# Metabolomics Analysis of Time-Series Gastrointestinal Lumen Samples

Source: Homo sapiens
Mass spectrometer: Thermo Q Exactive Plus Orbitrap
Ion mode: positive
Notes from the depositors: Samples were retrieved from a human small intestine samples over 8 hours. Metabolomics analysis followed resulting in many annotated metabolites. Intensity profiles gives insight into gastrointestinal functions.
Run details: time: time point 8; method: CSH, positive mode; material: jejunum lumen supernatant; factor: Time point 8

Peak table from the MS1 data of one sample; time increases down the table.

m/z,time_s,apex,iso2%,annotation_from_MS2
442.4019,43,2.3e6,-,
341.2811,44,4.5e7,2,CUDA (internal standard); C19H36N2O3 [M+H]+
428.3862,44,2.8e6,-,C24H50N3O3+
358.2965,45,8.9e6,-,CAR 13:0; C20H39NO4 [M+H]+
237.1858,45,4.1e6,-,
330.2652,45,2.4e6,-,C18H36NO4+
412.3073,45,1.8e6,-,
430.3178,45,1.7e6,-,
295.2279,45,1.6e6,-,
518.3261,46,3.1e6,-,LPC 18:3; C26H48NO7P [M+H]+
191.1801,46,2.4e6,-,
468.3103,46,2.4e6,-,
370.2966,46,2.3e6,-,CAR 14:1; C21H39NO4 [M+H]+
353.2700,46,2.2e6,-,
518.3262,55,1.9e6,6,LPC 18:3; C26H48NO7P [M+H]+
468.3104,56,3.8e6,5,LPC 14:0; C22H46NO7P [M+H]+
141.0010,62,3.8e6,-,
568.3423,62,2.5e6,8,LPC 22:6; C30H50NO7P [M+H]+
494.3260,63,1.9e7,5,
308.2572,63,3.4e6,2,
286.2752,64,1.2e7,2,
268.2646,64,6.0e6,2,C17H34NO+
696.4193,64,1.7e6,9,
544.3421,65,8.7e6,6,LPC 20:4; C28H50NO7P [M+H]+
520.3419,66,1.4e7,6,LPC 18:2; C26H50NO7P [M+H]+
395.2784,66,2.1e6,2,
358.2026,68,1.8e6,4,C21H28NO4+
353.2700,69,4.1e6,3,C21H37O4+
482.3261,69,6.2e6,5,
416.3386,70,5.3e6,-,C23H46NO5+
393.2627,70,5.0e6,2,
520.3419,71,4.5e7,5,LPC 18:2; C26H50NO7P [M+H]+
542.3239,71,3.6e6,-,C26H50NO7P [M+Na]+
371.2807,71,1.7e6,-,C21H39O5+
295.2280,71,1.6e6,-,FA 18:3;O; C18H30O3 [M+H]+
130.1596,74,1.7e6,-,C8H20N+
264.2545,76,1.9e6,-,C14H34NO3+
247.2278,76,3.7e6,-,C14H31O3+
292.2858,76,1.9e6,-,
546.3576,77,3.5e6,6,C28H53NO7P+
508.3417,77,1.8e6,5,
466.2946,78,6.6e6,4,LPE 17:1; C22H44NO7P [M+H]+
496.3416,78,3.2e7,5,C24H51NO7P+
518.3236,78,2.9e6,-,
424.3437,81,1.7e6,-,C25H46NO4+
546.3574,83,1.8e6,7,LPC 20:3; C28H52NO7P [M+H]+
124.0828,85,9.8e6,-,
130.1595,85,1.8e6,-,C8H20N+
765.9909,86,2.5e6,-,
496.3415,86,1.3e9,5,
991.6767,86,4.6e7,18,C48H101N2O14P2+
518.3235,86,2.8e7,5,
1013.6589,86,1.3e7,17,C48H100N2NaO14P2+
124.0858,86,1.0e7,-,
124.3335,86,3.7e6,-,
124.3365,86,2.5e6,-,
1261.3230,86,1.7e6,-,
515.3137,86,1.6e6,-,
522.3571,87,1.7e7,6,C26H53NO7P+
496.5461,87,3.8e6,-,
1014.1601,87,3.0e6,-,
1508.9914,87,2.3e6,38,
454.2945,89,7.4e6,4,LPE 16:0; C21H44NO7P [M+H]+
130.1595,89,1.8e6,-,C8H20N+
297.2437,90,4.0e6,3,C18H33O3+
342.3017,91,4.1e6,3,
279.2331,91,2.9e6,-,
130.1597,92,1.6e6,-,C8H20N+
522.3575,96,9.9e7,5,LPC 18:1; C26H52NO7P [M+H]+
544.3395,96,1.0e7,5,
354.3016,98,8.4e6,4,C21H40NO3+
546.4023,98,5.1e6,7,C29H56NO8+
331.2256,98,4.1e6,2,
370.2966,98,7.8e7,3,C21H40NO4+
414.3229,98,6.7e7,4,C23H44NO5+
458.3493,98,3.6e7,5,
398.3280,98,2.5e7,2,
502.3757,98,1.4e7,6,
442.3543,98,1.3e7,5,C25H48NO5+
326.2702,98,1.1e7,3,C19H36NO3+
397.2964,98,7.2e6,4,C23H41O5+
480.3104,98,5.2e6,5,C25H47KNO5+
486.3808,98,3.9e6,4,C27H52NO6+
227.1286,98,2.9e6,-,
484.4016,98,2.3e6,4,
440.3751,98,2.2e6,-,
130.1596,98,2.0e6,-,C8H20N+
419.2782,98,1.8e6,-,
375.2519,99,7.1e6,-,
353.2700,99,4.8e6,-,C21H37O4+
141.0010,102,4.0e6,-,
375.2520,104,1.3e7,3,
353.2700,104,6.8e6,4,C21H37O4+
426.3594,107,2.4e6,3,CAR 18:1; C25H47NO4 [M+H]+
510.3574,108,4.8e7,5,
532.3395,108,4.6e6,5,
130.1596,109,2.1e6,-,C8H20N+
687.5009,112,1.7e6,9,
351.2519,113,3.7e6,3,
351.2519,119,7.3e6,2,
141.0009,119,4.1e6,-,
329.2699,119,1.9e6,-,C19H36O4 [M+H]+
524.3732,122,4.6e6,6,LPC 18:0; C26H54NO7P [M+H]+
130.1596,124,2.2e6,-,C8H20N+
762.6087,125,2.3e6,11,
377.2675,127,8.8e7,3,
355.2856,127,2.3e7,3,
372.3123,127,1.1e7,3,MG 18:2; C21H38O4 [M+NH4]+
734.5771,127,9.5e6,11,
263.2380,127,8.9e6,1,C18H31O+
733.5804,127,2.4e6,-,
245.2274,127,2.2e6,-,C18H29+
739.5324,127,1.4e7,10,
337.2749,127,6.9e6,3,C21H37O3+
738.5355,127,3.1e6,-,
141.0010,128,4.0e6,-,
401.2677,128,2.2e6,-,
130.1596,131,2.4e6,-,C8H20N+
130.1596,132,2.4e6,-,C8H20N+
762.6090,132,1.8e6,12,
547.3585,133,6.8e6,-,
524.3732,134,3.1e8,6,LPC 18:0; C26H54NO7P [M+H]+
377.2676,134,5.1e7,3,
263.2381,134,1.1e7,2,C18H31O+
245.2274,134,3.5e6,-,C18H29+
131.0907,134,3.4e6,-,
131.0938,134,2.3e6,-,
372.3123,134,3.3e7,3,MG 18:2; C21H38O4 [M+NH4]+
546.3551,134,2.4e7,-,LPC 18:0; C26H54NO7P [M+Na]+
355.2856,134,2.2e7,3,
734.5772,134,6.2e6,15,
337.2750,134,5.6e6,-,
429.3340,134,4.7e6,-,
451.3159,134,4.2e6,-,
739.5326,134,3.2e6,12,
761.5145,134,2.1e6,14,
141.0009,135,4.2e6,-,
311.2593,136,2.1e6,-,C19H35O3+
504.3080,137,2.9e6,5,
482.3260,137,3.0e7,4,
141.0010,140,4.1e6,-,
451.3161,142,4.4e6,4,
429.3340,143,1.8e6,-,
365.2677,145,3.3e6,3,
141.0010,145,3.8e6,-,
186.0589,150,3.3e6,-,
141.0010,151,4.0e6,-,
353.2676,152,3.0e6,2,
130.1596,160,2.8e6,-,C8H20N+
353.2677,161,4.7e6,-,
679.4210,161,1.8e6,13,
745.5705,163,1.7e6,-,
141.0010,164,4.4e6,-,
732.5690,164,5.1e6,-,
554.4219,165,4.8e6,-,
379.2832,165,3.0e8,3,
357.3012,165,1.3e8,3,MG 18:1; C21H40O4 [M+H]+
339.2907,165,4.2e7,2,C21H39O3+
374.3280,165,3.0e7,3,MG 18:1; C21H40O4 [M+NH4]+
735.5775,165,2.5e7,8,C42H80NaO8+
265.2537,165,2.0e7,2,C18H33O+
743.5637,165,1.6e7,-,
738.6088,165,1.4e7,11,
742.5668,165,3.7e6,-,
247.2430,165,3.4e6,-,C18H31+
395.2571,165,3.0e6,-,
737.6119,165,2.6e6,-,
283.2644,165,2.0e6,-,C18H35O2+
766.6402,167,1.8e6,14,
130.1596,168,2.9e6,-,C8H20N+
743.5637,170,1.0e7,13,
141.0009,170,4.5e6,-,
742.5668,170,2.3e6,-,
379.2832,171,2.6e8,3,
735.5774,171,2.0e7,7,C42H80NaO8+
738.6087,171,1.4e7,12,
554.4219,171,1.1e7,-,
732.5689,171,5.3e6,-,
395.2571,171,3.3e6,-,
737.6132,171,2.5e6,-,
737.0636,171,1.9e6,-,
357.3012,172,1.2e8,3,MG 18:1; C21H40O4 [M+H]+
374.3280,172,1.0e8,3,MG 18:1; C21H40O4 [M+NH4]+
339.2907,172,2.9e7,3,C21H39O3+
265.2537,172,2.1e7,2,C18H33O+
247.2430,172,3.9e6,-,C18H31+
765.5459,173,3.6e6,12,
408.3100,175,2.1e7,3,
228.1968,175,2.0e7,-,C13H26NO2+
270.2439,175,5.8e6,-,C16H32NO2+
193.1595,175,1.6e6,-,
431.3859,175,6.0e7,4,
226.1811,175,1.1e7,-,
473.4331,175,9.0e6,5,
487.4488,175,7.2e6,5,
244.1918,175,2.6e6,-,C13H26NO3+
459.4174,175,2.3e6,-,
209.1545,175,2.3e6,-,
430.3657,175,2.2e6,-,
250.1788,175,2.0e6,-,
208.1705,175,1.8e6,-,
141.0009,176,4.5e6,-,
430.3658,182,2.9e6,-,
431.3860,183,4.0e7,4,
228.1968,183,2.1e7,1,C13H26NO2+
244.1918,183,8.4e6,-,C13H26NO3+
473.4332,183,7.0e6,5,
487.4489,183,5.1e6,6,
250.1789,183,2.0e6,-,
459.4175,183,1.9e6,-,
408.3100,183,1.6e7,3,
226.1811,183,5.7e6,-,
270.2439,183,4.1e6,-,C16H32NO2+
367.2833,184,2.6e7,3,
345.3014,184,1.0e7,3,
362.3279,184,6.0e6,3,
714.6085,184,3.5e6,11,
327.2906,184,3.2e6,2,C20H39O3+
719.5638,184,2.8e6,10,
711.5776,184,2.6e6,8,
741.5457,184,1.8e6,10,
130.1596,189,4.7e6,-,C8H20N+
436.3438,190,3.2e6,-,
356.2808,190,2.2e6,-,
249.1858,190,1.8e6,-,
489.2816,191,3.0e6,-,
381.3012,191,7.7e7,4,C23H41O4+
479.2528,191,2.6e6,26,
474.3150,191,2.3e6,-,
526.4122,191,2.2e6,-,
531.3677,191,1.7e6,-,
140.0687,191,1.6e6,-,
421.2937,192,3.4e8,4,
399.3119,192,8.3e6,4,C23H43O5+
141.0010,192,4.6e6,-,
236.0726,192,2.4e6,-,
483.2644,192,1.9e6,-,
819.5992,192,1.2e7,15,
437.2679,192,5.2e6,8,
416.3387,193,1.6e8,4,C23H46NO5+
339.2907,193,1.8e7,2,C21H39O3+
845.5967,193,2.1e6,25,
149.0239,193,3.0e6,-,C8H5O3+
444.3698,194,4.3e6,4,
489.2817,194,2.9e6,-,
436.3437,195,1.3e7,5,
478.3909,195,6.2e6,5,
130.1596,195,4.9e6,-,C8H20N+
492.4066,195,4.0e6,-,
549.3784,196,4.9e6,7,
336.2910,196,3.1e6,-,C21H38NO2+
332.2936,196,2.6e6,-,
310.3117,196,1.9e6,-,
141.0010,197,4.6e6,-,
544.4230,197,1.8e6,7,C30H58NO7+
327.2283,197,8.6e6,2,
149.0239,197,5.1e6,-,C8H5O3+
603.4685,197,4.1e6,8,
339.2221,197,2.0e6,-,
321.2113,197,1.9e6,-,
282.2803,197,1.5e6,-,
362.2380,198,3.3e6,-,
379.2834,198,5.1e6,-,
236.0726,198,3.8e6,4,
407.3148,199,5.6e6,-,
186.0588,199,4.7e6,7,
379.3197,199,2.1e6,-,
381.2990,199,2.5e7,3,
449.2866,200,2.4e6,-,
556.4600,208,5.6e6,7,
533.3833,208,1.1e7,6,
555.4391,208,2.0e6,-,
528.4280,209,7.4e6,-,C30H54O6 [M+NH4]+
149.0238,209,1.6e7,-,C8H5O3+
391.2856,210,2.3e8,4,
436.3436,210,1.1e8,5,
478.3908,210,4.7e7,6,
413.2676,210,4.2e7,3,
149.0239,210,4.1e7,1,C8H5O3+
492.4064,210,3.2e7,5,
464.3751,210,7.7e6,6,
435.3234,210,4.8e6,-,
279.1602,210,4.0e6,-,
429.2417,210,3.2e6,-,
422.3278,210,2.2e6,-,C25H44NO4+
450.3594,210,1.9e6,-,
803.5465,210,1.7e7,16,
798.5915,210,2.0e6,-,
610.4338,210,1.5e6,-,C34H60NO8+
371.3169,212,3.8e6,-,Di(2-ethylhexyl) adipate; C22H42O4 [M+H]+
416.3749,212,3.2e6,-,
141.0010,213,4.9e6,-,
636.4626,214,2.8e6,8,C33H67NO8P+
360.3274,214,2.7e6,-,C24H42NO+
149.0239,224,5.9e6,-,C8H5O3+
476.3308,224,2.1e6,-,
441.3744,224,1.9e6,3,
338.3431,225,5.3e7,3,C22H44NO+
360.3251,225,2.7e7,3,
675.6791,225,8.8e6,12,C44H87N2O2+
697.6611,225,2.0e6,12,C44H86N2NaO2+
236.0727,225,1.8e6,-,
437.3472,227,4.2e6,-,
810.5889,229,4.6e6,15,
413.2678,230,6.6e6,4,
740.5256,233,2.3e6,10,
297.2801,234,3.4e6,-,
149.0239,235,4.4e6,-,C8H5O3+
419.3172,235,3.1e6,4,
939.5998,241,1.6e6,23,
388.3589,245,2.6e6,-,C26H46NO+
599.4309,245,2.2e6,11,
141.0010,252,5.0e6,-,
149.0239,259,1.6e6,-,C8H5O3+
935.7565,260,7.1e6,21,C54H104NaO10+
439.3798,260,4.8e6,5,C27H51O4+
502.4485,260,6.1e6,6,
558.5117,260,1.8e6,-,
479.3727,261,2.6e7,6,
474.4173,261,1.3e7,5,DG 24:0; C27H52O5 [M+NH4]+
257.2122,261,3.8e6,-,C15H29O3+
149.0239,263,1.9e6,-,C8H5O3+
561.3971,276,1.9e6,9,
413.2679,287,4.3e6,-,
756.5573,289,2.7e6,11,
703.5780,289,6.1e6,11,
376.3970,293,1.5e6,-,
806.5733,294,1.4e7,17,C46H81NO8P+
904.5953,294,3.1e6,16,
627.5376,294,2.6e6,10,C41H71O4+
782.5730,294,2.1e6,11,
716.5702,295,6.0e6,13,HexCer 34:1;O3; C40H77NO9 [M+H]+
706.5412,295,3.9e6,11,C38H76NO8P [M+H]+
738.5522,295,2.1e6,15,
698.5599,295,1.6e6,13,HexCer 34:2;O2; C40H75NO8 [M+H]+
369.3531,296,5.8e6,4,C27H45+
149.0240,297,1.9e6,-,C8H5O3+
670.5648,297,1.9e6,10,C39H76NO7+
732.5569,298,3.1e6,13,
782.5727,303,8.6e6,14,
659.5248,303,2.7e6,12,
808.5894,304,1.8e6,13,
149.0239,304,1.6e6,-,C8H5O3+
657.5092,306,2.6e6,-,
780.5545,307,2.0e6,-,C42H80NO8P [M+Na]+
141.0010,308,5.2e6,-,
758.5724,309,1.8e7,13,C42H81NO8P+
158.0277,309,1.5e7,-,
740.0768,309,1.6e6,-,
717.5934,309,1.0e8,11,
739.5752,309,2.2e7,10,C40H81N2O6P [M+Na]+
807.5634,309,2.4e6,-,
1456.1611,309,1.7e6,38,
536.1675,309,1.9e6,30,
413.2679,314,4.2e6,-,
784.5888,318,5.9e6,15,
149.0240,324,1.5e6,-,C8H5O3+
611.4674,325,2.7e6,-,
606.5119,326,4.9e6,9,DG 34:4; C37H64O5 [M+NH4]+
397.3845,327,3.6e6,6,
784.5888,327,1.6e6,16,
731.6095,328,2.8e6,13,C41H84N2O6P+
141.0010,331,5.1e6,-,
796.6097,332,1.9e6,16,
659.5401,332,1.5e6,-,
579.5371,333,2.8e7,9,C37H71O4+
768.5782,333,2.6e7,12,PG 34:0; C40H79O10P [M+NH4]+
660.5595,333,1.3e7,12,
734.5725,333,7.0e6,12,
751.5517,333,6.7e6,11,
773.5336,333,4.6e6,10,
149.0240,333,2.1e6,-,C8H5O3+
702.6061,333,1.9e6,13,
716.6216,333,1.8e6,-,
632.5276,333,2.8e7,10,DG 36:5; C39H66O5 [M+NH4]+
637.4829,334,7.2e6,10,C39H66O5 [M+Na]+
492.4425,334,2.1e6,-,
1194.8236,334,2.0e6,37,
760.5883,336,3.5e7,13,C42H82NO8P [M+H]+
141.0010,336,5.4e6,-,
782.5703,336,3.5e6,-,
538.5216,343,2.5e6,7,Cer 34:1;O2; C34H67NO3 [M+H]+
141.0009,343,5.0e6,-,
560.5036,343,2.9e6,7,
413.2678,344,4.2e6,-,
786.6042,346,2.9e6,14,C44H85NO8P+
722.5960,348,1.6e6,13,C43H80NO7+
149.0239,350,1.6e6,-,C8H5O3+
629.4569,352,1.7e6,-,
663.4989,352,1.6e6,15,
613.4828,354,1.4e7,-,
608.5275,354,1.1e7,8,
636.5592,354,3.6e6,11,
678.5699,359,3.8e6,13,C41H76NO6+
149.0239,359,1.5e6,-,C8H5O3+
130.1596,359,7.5e6,-,C8H20N+
639.4986,360,3.1e7,9,
662.5752,360,1.7e7,12,
608.5273,360,9.9e6,10,
718.6372,360,3.4e6,10,
